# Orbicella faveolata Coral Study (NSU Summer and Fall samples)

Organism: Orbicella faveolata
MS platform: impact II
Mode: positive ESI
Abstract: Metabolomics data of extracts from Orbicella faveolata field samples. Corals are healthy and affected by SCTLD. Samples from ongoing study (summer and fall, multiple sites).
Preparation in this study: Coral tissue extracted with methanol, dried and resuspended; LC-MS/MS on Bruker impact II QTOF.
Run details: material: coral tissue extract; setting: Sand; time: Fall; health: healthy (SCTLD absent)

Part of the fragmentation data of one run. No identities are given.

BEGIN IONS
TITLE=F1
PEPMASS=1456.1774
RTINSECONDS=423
136.0750 17
1450.8405 50
1452.4969 100
END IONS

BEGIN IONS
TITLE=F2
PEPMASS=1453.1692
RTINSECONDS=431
136.0747 5
1445.5159 10
1446.1641 11
1446.8311 9
1451.5137 100
END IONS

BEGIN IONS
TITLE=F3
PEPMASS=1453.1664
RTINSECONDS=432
136.0755 5
1445.5048 10
1446.5007 7
1451.5129 100
END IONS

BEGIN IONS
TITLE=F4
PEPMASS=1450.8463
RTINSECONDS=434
136.0760 12
1445.5007 26
1447.1646 100
1447.8318 88
END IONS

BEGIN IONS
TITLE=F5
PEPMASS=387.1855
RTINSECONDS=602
105.0697 100
121.0643 7
175.0154 33
331.1303 13
END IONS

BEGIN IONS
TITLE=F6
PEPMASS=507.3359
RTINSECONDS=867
86.0959 11
104.1064 100
124.9995 13
184.0728 37
END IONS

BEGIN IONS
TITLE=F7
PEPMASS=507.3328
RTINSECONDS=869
86.0960 12
104.1065 100
124.9994 12
184.0729 39
END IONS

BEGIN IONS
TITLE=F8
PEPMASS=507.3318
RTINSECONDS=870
86.0960 11
104.1064 100
124.9992 12
184.0728 37
END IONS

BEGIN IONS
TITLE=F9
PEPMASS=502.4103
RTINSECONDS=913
236.1490 100
361.2734 17
502.4092 58
END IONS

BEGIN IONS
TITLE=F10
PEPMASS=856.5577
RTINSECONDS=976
104.1065 38
184.0731 100
854.5469 5
856.5551 68
END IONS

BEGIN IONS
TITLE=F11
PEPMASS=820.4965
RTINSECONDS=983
86.0962 4
137.0598 13
184.0731 100
249.1855 9
277.1797 40
617.4775 6
802.4836 7
818.5931 8
820.4930 19
END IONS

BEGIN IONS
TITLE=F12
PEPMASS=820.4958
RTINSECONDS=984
86.0963 5
137.0595 15
184.0729 100
277.1794 46
617.4758 8
802.4806 7
818.5947 9
820.4941 24
END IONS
